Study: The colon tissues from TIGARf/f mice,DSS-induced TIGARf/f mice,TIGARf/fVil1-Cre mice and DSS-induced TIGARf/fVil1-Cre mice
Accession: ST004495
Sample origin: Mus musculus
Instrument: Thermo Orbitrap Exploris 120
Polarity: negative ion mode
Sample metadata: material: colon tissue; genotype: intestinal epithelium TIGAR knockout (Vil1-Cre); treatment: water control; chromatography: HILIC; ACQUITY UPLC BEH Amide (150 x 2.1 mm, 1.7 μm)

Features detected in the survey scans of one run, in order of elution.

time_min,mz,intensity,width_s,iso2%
1.53,134.8947,2.8e5,3,-
1.53,455.3164,1.7e5,6,-
1.53,231.0411,4.3e5,26,-
1.53,156.9635,2.3e5,3,-
1.54,204.9812,5.7e5,6,-
1.55,348.2749,9.0e5,5,-
1.56,184.9277,2.7e5,1,-
1.56,478.3647,1.4e5,13,-
1.56,93.0094,1.4e5,27,-
1.57,205.0619,3.2e5,4,-
1.57,129.0921,1.9e5,4,-
1.57,433.3453,2.4e5,5,-
1.58,163.0612,1.3e5,12,-
1.58,199.1339,1.3e5,8,-
1.58,285.2071,2.3e5,5,-
1.59,289.0830,3.8e5,4,-
1.59,165.0054,1.3e5,3,-
1.60,171.0121,4.6e5,3,-
1.60,80.9652,2.6e5,4,-
1.60,435.3590,1.4e5,46,-
1.60,153.9816,5.7e5,4,-
1.60,283.1188,3.7e5,15,-
1.60,748.5214,3.5e5,15,-
1.61,198.9996,1.6e5,4,-
1.61,297.1344,7.3e5,5,-
1.62,228.0449,1.8e5,4,-
1.62,255.1238,1.9e5,9,-
1.62,203.0461,1.3e5,5,-
1.63,271.2279,7.6e5,7,-
1.63,745.5024,2.9e5,17,-
1.63,204.0778,3.3e5,11,-
1.63,255.0524,1.7e5,5,-
1.63,353.2303,1.6e5,7,-
1.63,124.0074,1.3e5,6,-
1.64,747.5180,7.8e5,15,-
1.64,269.1312,2.2e5,2,-
1.64,211.0361,8.6e5,5,-
1.64,87.0087,5.0e5,2,-
1.64,402.9996,1.4e5,28,-
1.65,187.0513,2.7e5,9,-
1.65,206.0108,2.5e5,5,-
1.66,453.3007,4.1e5,8,-
1.66,469.0290,2.0e5,20,-
1.66,431.1072,1.7e5,4,-
1.66,87.0088,6.1e5,6,-
1.66,188.0352,2.7e5,19,-
1.66,185.0356,2.3e5,11,-
1.67,221.1547,1.1e6,2,-
1.67,378.1529,5.6e5,2,-
1.67,457.1817,3.2e5,2,-
1.67,241.1810,2.7e5,9,-
1.67,246.0408,2.2e5,6,-
1.67,220.1468,1.8e5,2,-
1.67,539.1849,1.4e5,2,-
1.68,336.0838,8.2e5,7,-
1.68,354.0937,1.5e5,6,-
1.69,351.2171,3.7e5,3,-
1.69,333.2073,2.3e5,4,-
1.69,236.9919,1.5e5,37,-
1.70,373.1012,4.6e5,5,-
1.70,376.0758,2.8e5,5,-
1.70,323.0761,1.8e5,3,-
1.70,165.0921,1.4e5,5,-
1.71,85.0043,1.1e6,3,-
1.71,299.2592,1.7e5,3,-
1.71,407.2563,2.6e5,8,-
1.72,229.0619,3.7e5,6,-
1.74,115.0765,5.8e5,2,-
1.74,197.0795,1.8e5,2,-
1.75,239.1653,2.8e5,9,-
1.77,185.1183,1.9e5,4,-
1.79,271.2279,4.5e5,2,-
1.79,351.2172,3.0e5,2,-
1.79,216.0513,2.2e5,3,-
1.79,333.2072,2.0e5,2,-
1.79,517.2864,1.5e5,6,-
1.79,112.9856,4.8e5,6,-
1.80,263.0231,1.7e5,6,-
1.81,305.0780,8.6e5,11,-
1.81,228.0780,2.3e5,9,-
1.81,675.1331,2.3e5,9,-
1.82,297.1345,2.7e5,4,-
1.84,253.1445,8.1e5,8,-
1.84,561.3128,2.3e5,7,-
1.85,209.1547,9.2e5,8,-
1.85,594.1335,5.6e5,9,-
1.86,351.2323,1.4e5,47,-
1.86,85.0043,1.0e6,1,-
1.86,348.2750,2.9e5,3,-
1.86,335.1477,2.2e5,8,-
1.86,210.1580,1.3e5,9,-
1.87,414.2128,2.4e5,7,-
1.88,455.3163,3.2e5,9,-
1.88,177.0921,8.8e5,4,-
1.89,270.2074,2.5e5,2,-
1.89,259.0952,2.3e5,5,-
1.89,171.1027,6.1e5,3,-
1.89,233.0932,5.7e5,5,-
1.89,160.0615,3.8e5,9,-
1.89,457.3323,3.6e5,2,-
1.90,85.0043,1.1e6,2,-
1.90,86.0247,9.1e5,9,-
1.91,133.9918,1.3e5,4,-
1.92,237.9503,2.4e5,33,-
1.92,605.3391,2.9e5,7,-
1.93,271.9404,3.3e5,46,-
1.93,229.9299,1.9e5,46,-
1.93,786.5074,1.8e5,20,-
1.93,409.1096,1.6e5,8,-
1.93,762.5073,1.6e5,18,-
1.94,85.0043,1.0e6,3,-
1.94,112.9856,5.5e5,5,-
1.95,99.0087,3.4e5,2,-
1.96,167.9795,8.7e5,3,-
1.96,158.9119,3.5e5,82,-
1.97,119.9760,8.5e5,1,-
1.97,262.9706,2.7e5,5,-
1.97,190.0356,1.5e5,5,-
1.97,185.0036,1.5e5,5,-
1.97,147.0299,1.0e6,5,-
1.97,99.0088,4.6e5,3,-
1.97,263.9684,3.6e5,4,-
1.98,85.0295,5.7e5,5,-
1.98,183.0066,4.4e5,5,-
1.98,345.9709,1.3e5,4,-
1.98,231.0968,6.7e5,13,-
1.99,122.9758,8.9e5,3,-
1.99,119.9471,4.3e5,7,-
2.00,316.9789,2.1e5,35,-
2.01,101.0244,8.9e5,2,-
2.01,121.9719,7.9e5,1,-
2.02,71.0138,6.7e5,4,-
2.02,649.3651,2.6e5,8,-
2.02,83.0138,3.3e5,4,-
2.02,213.1496,2.6e5,7,-
2.03,245.0567,3.5e5,6,-
2.03,210.9311,1.3e5,18,-
2.03,398.9814,1.6e5,33,-
2.04,85.0043,9.7e5,3,-
2.04,317.9765,2.3e5,35,-
2.05,211.9291,2.9e5,28,-
2.05,160.9114,3.1e5,82,-
2.05,121.9803,3.5e5,2,-
2.05,125.8925,1.3e5,26,-
2.06,119.9703,4.7e5,3,-
2.06,159.0645,1.6e5,10,-
2.07,144.8664,2.4e5,52,-
2.07,238.9481,1.5e5,25,-
2.08,119.9705,5.0e5,5,-
2.08,389.2692,4.4e5,6,-
2.08,190.8592,3.2e5,52,-
2.08,99.0087,3.2e5,1,-
2.08,215.1652,2.0e5,7,-
2.09,693.3912,2.0e5,8,-
2.10,390.2727,1.3e5,7,-
2.10,111.0087,7.8e5,1,-
2.10,171.8853,6.5e5,31,-
2.11,119.9713,5.2e5,1,-
2.11,163.8403,2.6e5,22,-
2.11,240.9249,2.3e5,47,-
2.11,75.0087,6.8e5,3,-
2.11,85.0295,6.7e5,3,-
2.11,268.9645,2.2e5,3,-
2.11,264.9660,1.7e5,3,-
2.11,374.9083,1.5e5,13,-
2.11,155.0615,1.5e5,11,-
2.11,229.0204,1.4e5,4,-
2.11,119.9850,1.3e5,4,-
2.12,101.0244,1.0e6,3,-
2.12,89.0244,7.6e5,4,-
2.12,263.9684,6.8e5,4,-
2.12,71.0139,6.0e5,4,-
2.12,83.0138,4.0e5,4,-
2.12,561.3128,1.4e5,3,-
2.12,111.0088,8.7e5,2,-
2.12,183.0066,6.3e5,4,-
2.12,221.0819,5.7e5,7,-
2.12,117.0193,3.2e5,3,-
2.12,119.0350,3.0e5,3,-
2.12,284.9526,1.6e5,3,-
2.12,72.9931,1.5e5,4,-
2.13,262.9707,4.4e5,4,-
2.13,231.0639,3.9e5,3,-
2.13,203.0872,3.0e5,14,-
2.13,185.0036,2.8e5,3,-
2.13,165.8374,2.1e5,24,-
2.13,175.0183,1.6e5,5,-
2.13,246.9532,1.6e5,3,-
2.14,111.0198,4.8e5,1,-
2.14,280.0327,1.5e5,6,-
2.14,121.9803,5.1e5,5,-
2.14,161.0356,1.8e5,8,-
2.14,303.0849,1.3e5,7,-
2.14,277.9653,3.2e5,12,-
2.14,289.9313,2.2e5,12,-
2.15,356.1028,4.2e5,3,-
2.16,283.9144,2.7e5,11,-
2.16,121.9803,6.4e5,2,-
2.16,81.9532,1.8e5,12,-
2.16,347.9184,1.4e5,9,-
2.17,120.9755,7.7e5,12,-
2.17,144.0455,6.0e5,21,-
2.17,301.8871,3.1e5,11,-
2.17,490.8840,1.5e5,9,-
2.17,303.8826,1.4e5,10,-
2.17,201.9792,3.5e5,12,-
2.17,152.9114,1.9e5,20,-
2.17,280.9399,1.7e5,12,-
2.18,111.0145,2.5e5,1,-
2.18,432.8962,2.4e5,11,-
2.18,177.9347,2.1e5,12,-
2.18,112.0170,3.2e5,2,-
2.19,89.9655,4.1e5,12,-
2.19,120.9731,3.4e5,11,-
2.19,219.8753,2.1e5,29,-
2.19,199.9877,2.0e5,105,-
2.19,146.8634,1.7e5,24,-
2.19,359.9678,1.3e5,10,-
2.20,112.0171,4.6e5,3,-
2.20,266.9156,3.3e5,8,-
2.20,222.8742,2.5e5,29,-
2.20,278.9673,1.4e5,4,-
2.20,309.9616,4.4e5,5,-
2.20,270.9644,2.8e5,4,-
2.20,270.0128,2.2e5,5,-
2.20,275.9604,1.7e5,5,-
2.21,261.0031,2.6e5,4,-
2.21,361.9672,2.6e5,4,-
2.21,289.9565,2.0e5,5,-
2.21,253.9853,8.6e5,5,-
2.21,217.8782,5.4e5,32,-
2.21,227.9586,3.3e5,5,-
2.21,351.0117,2.9e5,5,-
2.21,292.9756,2.8e5,5,-
2.22,287.9796,5.9e5,5,-
2.22,197.9064,4.3e5,15,-
2.22,339.9853,2.8e5,3,-
2.22,253.0316,2.7e5,5,-
2.22,300.9490,2.2e5,4,-
2.22,228.9560,1.9e5,5,-
2.22,271.9838,1.8e5,4,-
2.22,294.9726,1.7e5,4,-
2.22,338.9875,1.6e5,4,-
2.22,390.9667,1.5e5,5,-
2.22,341.1038,1.5e5,11,-
2.22,286.9820,6.5e5,5,-
2.22,308.9640,3.4e5,5,-
2.22,292.9312,1.6e5,5,-
2.22,321.0155,1.6e5,3,-
2.22,226.8694,1.4e5,25,-
2.22,360.9696,1.3e5,4,-
2.23,195.9976,1.0e6,5,-
2.23,226.9609,4.6e5,5,-
2.23,249.8919,3.4e5,18,-
2.23,168.9787,2.7e5,5,-
2.23,288.9770,2.5e5,5,-
2.23,192.8562,2.1e5,31,-
2.23,290.9544,1.5e5,5,-
2.23,173.8823,2.3e5,23,-
2.23,246.8950,3.1e5,14,-
2.23,199.9018,1.6e5,16,-
2.24,220.8730,1.5e5,6,-
2.25,119.9470,4.3e5,18,-
2.26,912.5759,1.4e5,12,-
2.26,149.0608,7.0e5,8,-
2.27,231.0640,2.4e5,8,-
2.27,457.3322,1.4e5,4,-
2.28,356.1028,4.1e5,4,-
2.28,305.0975,1.4e5,30,-
2.28,247.0724,1.7e5,10,-
2.29,389.2692,2.4e5,9,-
2.30,304.0940,8.2e5,31,-
2.31,649.3650,1.9e5,5,-
2.31,129.0558,7.8e5,13,-
2.31,271.9404,2.7e5,26,-
2.31,317.9765,2.5e5,64,-
2.31,85.0043,9.4e5,1,-
2.32,210.9311,1.5e5,14,-
2.32,747.5181,3.7e5,5,-
2.33,237.9503,2.9e5,16,-
2.34,85.0043,1.0e6,1,-
2.34,184.9815,3.8e5,9,-
2.34,268.9634,1.3e5,11,-
2.35,157.9707,6.3e5,12,-
2.35,73.9964,1.9e5,10,-
2.36,230.9822,1.8e5,8,-
2.36,219.9172,1.6e5,9,-
2.36,264.1582,1.5e5,7,-
2.36,201.8478,3.0e5,37,-
2.36,199.8911,2.1e5,9,-
2.37,221.0819,4.2e5,4,-
2.37,197.8942,2.2e5,9,-
2.37,220.9145,1.4e5,11,-
2.38,593.1301,7.5e5,4,11
2.38,243.1795,3.1e5,7,-
2.38,324.1792,1.5e5,5,-
2.38,239.9457,1.4e5,18,-
2.38,693.3911,1.8e5,4,-
2.39,351.2171,2.4e5,3,-
2.39,224.8711,2.2e5,29,-
2.39,149.9867,1.3e5,8,-
2.39,191.9838,3.8e5,94,-
2.40,216.9426,1.6e5,10,-
2.40,852.6103,1.5e5,16,-
2.40,176.9975,1.4e5,7,-
2.40,85.0043,1.0e6,1,-
2.41,222.9522,4.4e5,50,-
2.42,890.5906,4.2e5,14,-
2.42,455.3163,3.6e5,10,-
2.42,457.3326,1.8e5,4,-
2.43,85.0043,1.0e6,1,-
2.43,231.9785,3.0e5,65,-
2.43,889.5791,2.1e5,10,-
2.44,204.0528,1.4e5,9,-
2.45,888.5758,3.8e5,13,-
2.45,891.5949,2.5e5,14,-
2.47,892.6059,3.8e5,13,-
2.47,211.1340,8.9e5,8,-
2.47,867.5484,3.8e5,5,-
2.47,869.5637,3.1e5,7,-
2.47,737.4175,1.4e5,4,-
2.47,840.5311,1.3e5,4,-
2.48,871.5786,2.0e5,23,-
2.48,167.9795,1.5e5,5,-
2.48,85.0043,1.0e6,2,-
2.48,278.9904,4.9e5,6,-
2.48,87.0451,2.1e5,5,-
2.48,187.1340,1.7e5,4,-
2.49,215.9948,4.1e5,7,-
2.49,290.0258,1.6e5,3,-
2.49,264.0990,1.4e5,4,-
2.50,241.0249,1.3e5,4,-
2.50,291.9806,2.2e5,6,-
2.50,300.0053,1.3e5,5,-
2.51,268.0439,5.0e5,4,-
2.51,124.0074,2.0e5,7,-
2.51,297.9980,1.8e5,7,-
2.52,265.0691,4.1e5,5,-
2.52,281.0343,3.1e5,6,-
2.52,369.0539,1.8e5,4,-
2.52,80.9652,7.3e5,11,-
2.52,136.8917,2.2e5,4,-
2.52,303.0252,2.2e5,5,-
2.52,398.9813,2.1e5,7,-
2.52,894.6196,1.8e5,13,-
2.52,278.9333,1.6e5,23,-
2.53,134.8947,6.1e5,4,-
2.53,287.0513,5.5e5,5,-
2.53,381.0088,4.2e5,11,-
2.53,276.9362,2.3e5,47,-
2.53,949.5998,1.8e5,7,-
2.53,826.5970,1.5e5,11,-
2.53,481.9834,1.4e5,6,-
2.54,869.6101,6.6e5,14,-
2.54,409.1096,4.6e5,14,-
2.54,946.5789,4.1e5,9,-
2.54,316.9788,2.5e5,62,-
2.54,463.0120,2.0e5,7,-
2.54,409.2738,2.0e5,16,-
2.54,363.0368,1.9e5,4,-
2.54,480.9848,1.4e5,6,-
2.54,867.5945,9.0e5,15,-
2.54,847.5605,4.7e5,12,-
2.54,849.5761,3.7e5,12,-
2.54,256.9972,2.7e5,28,-
2.54,851.5957,2.6e5,12,-
2.54,850.5901,2.0e5,15,-
2.54,364.9770,1.7e5,6,-
2.54,189.9237,1.5e5,8,-
2.54,169.0407,1.4e5,17,-
2.55,120.0316,3.9e5,76,-
2.55,948.5933,3.6e5,10,-
2.55,862.5605,3.1e5,10,-
2.55,140.9864,1.5e5,3,-
2.55,299.0062,1.1e6,66,-
2.55,922.5790,9.3e5,11,-
2.55,950.6087,2.5e5,8,-
2.56,391.2852,4.0e5,11,-
2.56,79.9572,3.4e5,1,-
2.56,1004.5820,1.9e5,9,-
2.56,938.5527,1.4e5,9,-
2.56,445.1135,2.9e5,5,-
2.56,319.0533,1.9e5,4,-
2.56,246.0884,1.5e5,39,-
2.57,920.5631,2.1e5,10,-
2.57,139.0149,1.4e5,5,-
2.57,926.5565,1.4e5,7,-
2.57,827.5593,1.3e5,9,-
2.58,79.9573,3.1e5,18,-
2.58,836.5450,1.6e5,10,-
2.58,824.5676,5.0e5,20,-
2.58,870.6162,2.3e5,13,-
2.59,172.0404,2.8e5,28,-
2.60,843.5489,1.1e6,17,-
2.60,112.9856,5.6e5,60,-
2.60,465.2857,4.4e5,7,-
2.60,93.3982,2.4e5,13,-
2.60,842.5404,1.6e5,12,-
2.61,816.5302,4.8e5,12,-
2.61,198.9764,1.3e5,59,-
